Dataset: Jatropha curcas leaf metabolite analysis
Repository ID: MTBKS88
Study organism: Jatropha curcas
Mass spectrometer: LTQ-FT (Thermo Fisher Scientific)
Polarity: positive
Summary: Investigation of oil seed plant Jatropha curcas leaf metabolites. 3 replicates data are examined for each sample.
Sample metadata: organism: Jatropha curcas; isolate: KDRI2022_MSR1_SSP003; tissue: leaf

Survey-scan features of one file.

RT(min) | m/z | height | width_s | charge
38.86 | 553.596 | 8.1e3 | 27 | -
38.86 | 309.004 | 6.7e3 | 43 | -
38.86 | 745.363 | 4.4e3 | 11 | -
38.86 | 551.352 | 3.6e3 | 44 | -
38.89 | 811.904 | 6.4e3 | 27 | -
38.93 | 309.991 | 1.1e4 | 130 | -
38.93 | 382.029 | 5.1e3 | 25 | -
38.93 | 311.988 | 5.0e3 | 421 | -
38.93 | 405.459 | 4.9e3 | 9 | -
38.93 | 203.096 | 3.1e3 | 11 | -
38.96 | 564.338 | 1.4e4 | 9 | 1
38.96 | 569.294 | 1.3e4 | 11 | -
38.96 | 304.641 | 9.8e3 | 44 | -
38.96 | 529.301 | 7.1e3 | 25 | -
38.96 | 405.196 | 5.9e3 | 48 | 2
38.96 | 405.447 | 5.5e3 | 27 | -
38.96 | 305.136 | 5.5e3 | 56 | -
38.96 | 272.191 | 2.8e3 | 21 | -
38.96 | 1127.692 | 2.6e3 | 15 | -
39.00 | 541.282 | 8.4e3 | 53 | -
39.00 | 415.198 | 4.1e3 | 21 | -
39.00 | 540.605 | 3.3e3 | 25 | -
39.00 | 641.271 | 2.8e3 | 15 | -
39.04 | 536.307 | 6.5e3 | 8 | -
39.04 | 541.262 | 4.6e3 | 8 | -
39.04 | 405.710 | 2.7e3 | 12 | -
39.07 | 691.355 | 6.1e3 | 10 | -
39.10 | 731.347 | 1.0e4 | 10 | -
39.10 | 311.001 | 5.8e3 | 32 | -
39.10 | 469.361 | 3.3e3 | 52 | -
39.10 | 266.233 | 3.1e3 | 23 | -
39.10 | 203.096 | 2.9e3 | 10 | -
39.14 | 304.634 | 8.9e3 | 27 | -
39.14 | 561.840 | 8.8e3 | 299 | -
39.14 | 470.357 | 8.4e3 | 10 | -
39.14 | 810.439 | 7.2e3 | 109 | -
39.14 | 405.208 | 6.0e3 | 46 | -
39.14 | 405.459 | 5.4e3 | 12 | -
39.14 | 1140.656 | 3.4e3 | 33 | -
39.14 | 580.324 | 3.1e3 | 15 | -
39.14 | 312.998 | 2.9e3 | 21 | -
39.17 | 309.004 | 6.1e3 | 14 | -
39.17 | 563.307 | 5.2e3 | 8 | -
39.17 | 580.311 | 4.3e3 | 10 | -
39.17 | 585.265 | 3.7e3 | 10 | -
39.21 | 271.189 | 1.8e4 | 10 | -
39.21 | 568.325 | 3.6e3 | 15 | -
39.21 | 585.280 | 3.3e3 | 10 | -
39.21 | 822.910 | 3.2e3 | 29 | -
39.28 | 608.275 | 4.8e3 | 17 | -
39.31 | 570.827 | 5.1e3 | 14 | -
39.31 | 359.756 | 3.9e3 | 38 | -
39.31 | 539.644 | 3.7e3 | 27 | -
39.31 | 1123.536 | 2.9e3 | 11 | -
39.31 | 229.141 | 2.9e3 | 25 | -
39.35 | 311.996 | 1.4e4 | 10 | -
39.35 | 470.357 | 8.5e3 | 19 | -
39.35 | 304.634 | 8.3e3 | 19 | -
39.35 | 304.646 | 3.8e3 | 10 | -
39.35 | 553.930 | 3.8e3 | 23 | -
39.35 | 1118.691 | 2.7e3 | 40 | -
39.38 | 236.184 | 1.6e4 | 27 | -
39.38 | 405.459 | 5.3e3 | 17 | -
39.38 | 257.163 | 2.8e3 | 12 | -
39.41 | 382.029 | 4.8e3 | 13 | -
39.45 | 208.039 | 4.2e3 | 27 | -
39.45 | 235.174 | 3.2e3 | 65 | -
39.49 | 662.375 | 1.1e4 | 12 | -
39.49 | 612.209 | 7.5e3 | 49 | -
39.49 | 667.330 | 7.4e3 | 12 | -
39.49 | 627.338 | 3.7e3 | 8 | -
39.52 | 311.001 | 5.7e3 | 33 | -
39.52 | 405.457 | 5.3e3 | 47 | -
39.52 | 405.447 | 5.0e3 | 20 | -
39.52 | 936.517 | 3.1e3 | 20 | -
39.55 | 818.414 | 3.1e3 | 72 | -
39.55 | 539.598 | 2.6e3 | 12 | -
39.58 | 546.328 | 2.0e4 | 10 | -
39.58 | 570.827 | 5.2e3 | 53 | -
39.58 | 546.308 | 4.1e3 | 10 | -
39.62 | 307.994 | 1.5e4 | 140 | -
39.62 | 608.775 | 3.1e3 | 103 | -
39.65 | 541.281 | 8.3e3 | 31 | -
39.65 | 562.342 | 6.6e3 | 177 | -
39.65 | 382.029 | 4.7e3 | 20 | -
39.69 | 541.615 | 3.1e3 | 47 | -
39.72 | 208.039 | 3.9e3 | 25 | -
39.72 | 359.749 | 3.6e3 | 55 | -
39.75 | 311.996 | 1.4e4 | 14 | -
39.75 | 271.189 | 1.3e4 | 10 | -
39.78 | 553.596 | 9.0e3 | 51 | -
39.78 | 405.208 | 6.0e3 | 16 | -
39.78 | 540.593 | 4.4e3 | 76 | 3
39.82 | 539.587 | 3.1e3 | 29 | -
39.82 | 625.266 | 2.6e3 | 59 | -
39.86 | 271.188 | 1.6e4 | 27 | -
39.86 | 304.641 | 9.7e3 | 27 | -
39.86 | 311.001 | 6.6e3 | 27 | -
39.86 | 305.135 | 5.6e3 | 29 | -
39.86 | 567.278 | 5.2e3 | 10 | -
39.86 | 359.754 | 3.4e3 | 12 | -
39.89 | 304.634 | 8.6e3 | 27 | -
39.89 | 470.357 | 7.3e3 | 43 | -
39.89 | 405.459 | 5.8e3 | 25 | -
39.89 | 551.283 | 4.4e3 | 13 | -
39.89 | 491.336 | 3.1e3 | 32 | -
39.89 | 562.844 | 2.8e3 | 128 | -
39.92 | 550.314 | 9.1e3 | 10 | 1
39.92 | 957.468 | 5.6e3 | 17 | -
39.92 | 382.029 | 5.2e3 | 35 | -
39.92 | 208.039 | 3.7e3 | 24 | -
39.92 | 812.406 | 3.0e3 | 21 | -
39.96 | 236.184 | 1.7e4 | 41 | 1
39.96 | 249.206 | 6.7e3 | 58 | -
39.96 | 818.969 | 4.5e3 | 10 | -
39.96 | 635.296 | 3.7e3 | 15 | -
39.99 | 675.267 | 1.9e4 | 8 | -
39.99 | 909.441 | 9.4e3 | 8 | -
39.99 | 381.036 | 9.3e3 | 29 | -
39.99 | 309.004 | 6.2e3 | 17 | -
39.99 | 405.196 | 5.7e3 | 27 | 2
39.99 | 553.929 | 3.5e3 | 17 | -
40.03 | 952.513 | 6.4e3 | 15 | 1
40.03 | 1110.668 | 2.6e3 | 22 | -
40.06 | 649.344 | 1.0e4 | 8 | 1
40.06 | 553.262 | 9.1e3 | 43 | -
40.06 | 405.208 | 6.4e3 | 19 | 2
40.06 | 671.295 | 4.2e3 | 8 | -
40.06 | 818.915 | 3.9e3 | 33 | -
40.10 | 666.341 | 3.6e3 | 8 | -
40.13 | 359.732 | 2.7e3 | 14 | -
40.20 | 351.252 | 3.6e3 | 8 | -
40.24 | 553.291 | 7.5e3 | 10 | -
40.24 | 844.459 | 6.3e3 | 32 | -
40.24 | 309.004 | 6.2e3 | 8 | -
40.24 | 553.309 | 5.7e3 | 10 | -
40.24 | 676.391 | 5.3e3 | 16 | -
40.24 | 681.346 | 5.0e3 | 16 | -
40.24 | 742.699 | 3.4e3 | 12 | -
40.24 | 415.198 | 3.1e3 | 24 | -
40.27 | 513.288 | 7.9e3 | 10 | -
40.27 | 249.206 | 5.9e3 | 28 | -
40.27 | 405.196 | 5.9e3 | 18 | -
40.27 | 405.208 | 5.5e3 | 20 | -
40.27 | 623.343 | 4.8e3 | 20 | -
40.27 | 553.930 | 3.8e3 | 49 | -
40.27 | 1139.589 | 3.6e3 | 10 | 1
40.27 | 540.940 | 3.0e3 | 14 | -
40.27 | 276.650 | 2.7e3 | 8 | -
40.30 | 266.233 | 3.7e3 | 14 | -
40.33 | 311.995 | 1.7e4 | 62 | -
40.33 | 304.641 | 1.3e4 | 45 | 2
40.33 | 304.634 | 9.6e3 | 41 | -
40.33 | 968.508 | 6.1e3 | 8 | -
40.33 | 405.459 | 5.6e3 | 22 | -
40.33 | 570.325 | 5.2e3 | 45 | -
40.33 | 973.463 | 4.8e3 | 8 | -
40.33 | 609.304 | 4.7e3 | 18 | -
40.33 | 635.297 | 3.6e3 | 12 | -
40.33 | 377.047 | 2.7e3 | 74 | -
40.36 | 536.335 | 1.3e4 | 10 | 1
40.36 | 235.183 | 1.2e4 | 8 | -
40.36 | 309.004 | 6.5e3 | 25 | 1
40.40 | 405.208 | 5.2e3 | 19 | 2
40.40 | 611.278 | 3.9e3 | 41 | -
40.40 | 208.039 | 3.6e3 | 12 | -
40.40 | 539.598 | 3.6e3 | 45 | -
40.40 | 415.449 | 2.9e3 | 32 | -
40.43 | 1127.694 | 3.0e3 | 32 | -
40.43 | 266.233 | 2.7e3 | 21 | -
40.47 | 379.039 | 1.9e4 | 12 | -
40.47 | 812.419 | 7.9e3 | 10 | -
40.47 | 208.039 | 4.3e3 | 8 | -
40.47 | 743.033 | 3.1e3 | 20 | -
40.47 | 810.342 | 2.8e3 | 111 | -
40.50 | 235.174 | 3.3e3 | 65 | -
40.50 | 359.754 | 3.0e3 | 47 | -
40.53 | 539.553 | 3.8e3 | 25 | -
40.53 | 308.997 | 2.7e3 | 32 | -
40.60 | 405.459 | 3.8e3 | 15 | -
40.67 | 569.272 | 1.9e4 | 11 | 1
40.67 | 843.456 | 1.4e4 | 29 | -
40.67 | 541.282 | 1.1e4 | 17 | -
40.67 | 631.264 | 1.1e4 | 9 | -
40.67 | 309.991 | 1.1e4 | 72 | -
40.67 | 561.840 | 9.5e3 | 117 | -
40.67 | 1123.725 | 8.4e3 | 48 | -
40.67 | 470.357 | 8.0e3 | 15 | -
40.67 | 305.142 | 6.4e3 | 70 | -
40.67 | 405.196 | 6.2e3 | 25 | -
40.67 | 612.209 | 5.2e3 | 27 | -
40.67 | 405.447 | 5.2e3 | 49 | -
40.67 | 570.325 | 4.2e3 | 46 | -
40.67 | 699.252 | 4.2e3 | 15 | -
40.67 | 693.347 | 3.7e3 | 13 | -
40.67 | 541.615 | 3.7e3 | 11 | -
40.67 | 491.336 | 3.6e3 | 29 | -
40.67 | 811.443 | 2.7e3 | 79 | -
40.71 | 271.189 | 1.2e4 | 15 | 1
40.71 | 579.270 | 4.4e3 | 75 | -
40.71 | 551.352 | 3.4e3 | 25 | -
40.71 | 469.361 | 3.0e3 | 27 | -
40.74 | 470.357 | 7.0e3 | 33 | -
40.74 | 639.338 | 3.1e3 | 13 | -
40.78 | 692.386 | 6.1e3 | 15 | -
40.78 | 311.001 | 5.4e3 | 17 | -
40.78 | 208.039 | 3.3e3 | 8 | -
40.81 | 821.893 | 4.1e3 | 15 | -
40.81 | 697.341 | 3.6e3 | 21 | -
40.84 | 551.283 | 1.5e4 | 13 | 1
40.84 | 578.351 | 9.0e3 | 10 | -
40.84 | 249.206 | 4.2e3 | 13 | -
40.84 | 380.042 | 2.6e3 | 93 | -
40.84 | 1109.664 | 2.6e3 | 60 | -
40.88 | 304.641 | 9.3e3 | 27 | -
40.88 | 381.036 | 8.7e3 | 25 | -
40.88 | 405.207 | 5.8e3 | 51 | -
40.88 | 305.136 | 5.6e3 | 90 | -
40.88 | 541.616 | 3.7e3 | 14 | -
40.88 | 208.039 | 3.4e3 | 6 | -
40.92 | 579.357 | 6.5e3 | 9 | -
40.92 | 561.327 | 5.1e3 | 9 | 1
40.92 | 583.286 | 4.7e3 | 9 | -
40.92 | 578.332 | 3.6e3 | 9 | -
40.95 | 574.312 | 5.8e3 | 8 | -
40.99 | 365.194 | 4.8e3 | 8 | -
41.02 | 309.004 | 7.3e3 | 40 | -
41.05 | 382.029 | 5.6e3 | 17 | -
41.05 | 249.206 | 4.4e3 | 21 | -
41.05 | 405.447 | 3.9e3 | 8 | -
41.23 | 381.036 | 8.2e3 | 31 | -
41.23 | 811.902 | 6.3e3 | 15 | -
41.23 | 405.459 | 4.2e3 | 17 | -
41.27 | 304.641 | 8.8e3 | 37 | -
41.27 | 936.518 | 7.8e3 | 15 | 1
41.27 | 304.634 | 6.8e3 | 26 | -
41.27 | 941.473 | 6.3e3 | 20 | -
41.27 | 405.196 | 4.6e3 | 33 | -
41.34 | 405.208 | 5.2e3 | 28 | -
41.38 | 249.206 | 3.5e3 | 44 | -
41.42 | 539.594 | 4.3e3 | 12 | -
41.42 | 269.809 | 3.1e3 | 24 | -
41.42 | 304.647 | 2.8e3 | 20 | -
41.46 | 541.276 | 5.1e3 | 9 | -
41.46 | 953.514 | 3.2e3 | 13 | -
41.53 | 309.004 | 5.6e3 | 17 | -
41.53 | 405.447 | 4.2e3 | 46 | -
41.53 | 539.634 | 3.2e3 | 22 | -
41.56 | 779.420 | 6.2e3 | 24 | -
41.56 | 774.464 | 5.8e3 | 12 | -
41.56 | 311.001 | 5.5e3 | 24 | -
41.59 | 365.230 | 8.3e3 | 8 | -
41.59 | 952.513 | 4.3e3 | 15 | -
41.63 | 377.042 | 2.0e4 | 20 | -
41.63 | 360.275 | 4.4e3 | 11 | -
41.66 | 470.357 | 7.4e3 | 31 | -
41.66 | 570.325 | 3.9e3 | 29 | -
41.74 | 551.352 | 3.4e3 | 32 | -
41.78 | 359.711 | 2.8e3 | 22 | -
41.81 | 546.319 | 4.9e3 | 11 | -
41.85 | 379.039 | 1.7e4 | 41 | -
41.85 | 304.634 | 6.3e3 | 28 | -
41.85 | 309.004 | 5.9e3 | 17 | -
41.85 | 405.196 | 5.1e3 | 51 | 2
41.85 | 405.208 | 4.8e3 | 22 | -
41.85 | 310.001 | 4.8e3 | 14 | -
41.85 | 405.459 | 4.6e3 | 44 | -
41.89 | 365.230 | 5.6e3 | 18 | -
41.93 | 304.641 | 8.0e3 | 17 | -
41.97 | 790.444 | 3.6e3 | 21 | -
41.97 | 540.605 | 2.6e3 | 11 | -
42.00 | 790.460 | 1.4e4 | 15 | 1
42.00 | 249.206 | 3.8e3 | 6 | -
42.00 | 795.373 | 3.3e3 | 11 | -
42.00 | 790.419 | 3.1e3 | 17 | -
42.03 | 353.268 | 1.2e4 | 8 | -
42.03 | 795.416 | 1.1e4 | 15 | -
42.03 | 349.668 | 8.4e3 | 8 | -
42.03 | 795.400 | 4.2e3 | 11 | -
42.03 | 382.029 | 4.0e3 | 55 | -
42.07 | 515.321 | 1.1e4 | 12 | -
42.07 | 233.115 | 5.8e3 | 11 | -
42.07 | 347.205 | 5.5e3 | 9 | -
42.07 | 767.305 | 4.4e3 | 11 | -
42.07 | 347.190 | 3.0e3 | 8 | -
42.10 | 358.165 | 2.0e4 | 11 | -
42.10 | 1375.724 | 1.7e4 | 9 | -
42.10 | 347.192 | 1.7e4 | 11 | 2
42.10 | 347.201 | 1.5e4 | 12 | -
42.10 | 349.679 | 1.2e4 | 11 | -
42.10 | 1285.649 | 1.0e4 | 9 | -
42.10 | 349.676 | 9.2e3 | 9 | -
42.10 | 338.688 | 7.8e3 | 11 | -
42.10 | 347.198 | 7.7e3 | 12 | -
42.10 | 659.353 | 7.6e3 | 11 | -
42.10 | 1120.730 | 6.8e3 | 56 | -
42.10 | 349.683 | 6.0e3 | 11 | -
42.10 | 353.260 | 6.0e3 | 13 | -
42.10 | 358.156 | 5.1e3 | 13 | -
42.10 | 761.289 | 5.0e3 | 13 | -
42.10 | 349.664 | 5.0e3 | 9 | -
42.10 | 1148.598 | 4.5e3 | 11 | -
42.14 | 761.313 | 4.4e3 | 11 | -
42.18 | 309.004 | 5.2e3 | 9 | -
42.21 | 562.342 | 7.3e3 | 180 | 2
42.21 | 470.357 | 5.1e3 | 32 | -
42.21 | 405.208 | 4.8e3 | 11 | -
42.21 | 359.748 | 4.3e3 | 46 | -
42.21 | 405.698 | 2.9e3 | 17 | -
42.21 | 1126.656 | 2.7e3 | 27 | -
42.21 | 541.275 | 2.6e3 | 24 | -
42.25 | 311.995 | 1.7e4 | 54 | -
42.25 | 405.447 | 4.2e3 | 50 | -
42.28 | 341.232 | 3.3e3 | 9 | -
42.32 | 304.641 | 9.7e3 | 42 | 2
42.32 | 363.214 | 8.1e3 | 11 | -
42.32 | 822.396 | 2.9e3 | 9 | -
42.36 | 811.404 | 1.7e4 | 31 | -
42.36 | 806.455 | 1.0e4 | 11 | -
42.36 | 541.282 | 9.6e3 | 28 | -
42.36 | 305.142 | 5.1e3 | 45 | -
42.36 | 812.420 | 4.1e3 | 46 | -
42.36 | 579.271 | 3.7e3 | 47 | -
42.43 | 311.001 | 6.1e3 | 55 | -
42.46 | 271.188 | 1.3e4 | 16 | -
42.49 | 383.741 | 1.4e4 | 10 | 2
42.49 | 1119.641 | 2.7e3 | 31 | -
42.51 | 383.748 | 1.0e4 | 10 | 2
42.51 | 851.456 | 7.4e3 | 10 | -
42.51 | 789.508 | 7.2e3 | 10 | 1
42.51 | 263.157 | 4.9e3 | 10 | -
42.51 | 359.739 | 4.2e3 | 10 | -
42.51 | 384.250 | 3.8e3 | 8 | -
42.51 | 812.563 | 3.7e3 | 11 | -
42.54 | 383.742 | 1.6e4 | 10 | 2
42.54 | 394.732 | 1.6e4 | 8 | 2
42.54 | 699.324 | 1.3e4 | 10 | -
42.54 | 403.228 | 1.3e4 | 8 | 2
42.54 | 857.473 | 9.1e3 | 10 | -
42.54 | 699.345 | 8.9e3 | 10 | -
42.54 | 395.241 | 7.0e3 | 10 | -
42.54 | 353.269 | 6.7e3 | 6 | -
42.54 | 383.757 | 5.7e3 | 11 | -
42.54 | 811.905 | 5.3e3 | 13 | -
42.54 | 255.829 | 4.9e3 | 8 | -
42.54 | 539.645 | 4.4e3 | 10 | -
42.54 | 269.801 | 4.1e3 | 16 | -
42.54 | 223.442 | 4.0e3 | 8 | -
42.54 | 810.844 | 3.1e3 | 16 | -
42.56 | 610.275 | 1.3e4 | 227 | -
42.56 | 504.310 | 1.1e4 | 10 | -
42.56 | 694.369 | 1.1e4 | 11 | 1
42.56 | 694.390 | 8.9e3 | 10 | 1
42.56 | 784.489 | 8.5e3 | 10 | 1
42.56 | 394.739 | 8.4e3 | 10 | 2
42.56 | 805.460 | 6.7e3 | 11 | -
42.56 | 539.601 | 6.2e3 | 13 | -
42.56 | 843.439 | 5.7e3 | 13 | -
42.56 | 789.417 | 4.1e3 | 8 | -
42.56 | 1101.616 | 3.2e3 | 32 | -
42.56 | 857.424 | 2.7e3 | 10 | -
42.59 | 767.523 | 1.7e4 | 13 | 1
42.59 | 504.300 | 1.6e4 | 12 | 1
42.59 | 577.260 | 8.9e3 | 9 | -
42.59 | 304.634 | 7.3e3 | 28 | -
42.59 | 844.459 | 7.1e3 | 15 | -
42.59 | 254.636 | 6.2e3 | 7 | -
42.59 | 1095.566 | 6.1e3 | 7 | -
42.59 | 571.243 | 5.5e3 | 9 | -
42.59 | 843.409 | 4.6e3 | 15 | 1
42.59 | 252.159 | 4.4e3 | 5 | -
42.59 | 608.268 | 4.2e3 | 39 | -
42.59 | 767.435 | 3.1e3 | 11 | -
42.62 | 469.354 | 1.5e4 | 12 | -
42.62 | 1140.657 | 6.0e3 | 19 | -
42.65 | 309.004 | 5.9e3 | 14 | -
42.65 | 670.401 | 3.0e3 | 9 | -
42.68 | 272.191 | 4.2e3 | 28 | -
42.68 | 266.232 | 2.9e3 | 23 | -
42.72 | 470.357 | 3.4e3 | 13 | -
42.83 | 249.206 | 2.0e4 | 17 | 1
42.83 | 271.183 | 1.8e4 | 18 | 1
42.83 | 271.186 | 1.1e4 | 15 | -
42.83 | 266.233 | 7.9e3 | 8 | -
42.83 | 249.202 | 7.3e3 | 17 | -
42.83 | 382.029 | 4.4e3 | 8 | -
42.85 | 311.995 | 1.3e4 | 11 | -
42.85 | 249.204 | 6.9e3 | 18 | -
42.85 | 304.634 | 5.7e3 | 14 | -
42.85 | 405.458 | 4.9e3 | 17 | -
42.85 | 405.447 | 3.8e3 | 16 | -
42.88 | 304.641 | 6.9e3 | 14 | -
42.91 | 381.036 | 6.6e3 | 11 | -
42.91 | 610.212 | 3.5e3 | 25 | -
42.93 | 509.272 | 1.2e4 | 11 | 1
42.93 | 504.317 | 1.1e4 | 13 | -
42.93 | 379.209 | 9.0e3 | 7 | -
42.93 | 374.254 | 4.9e3 | 8 | -
42.93 | 405.459 | 4.5e3 | 21 | -
42.93 | 608.275 | 3.7e3 | 29 | -
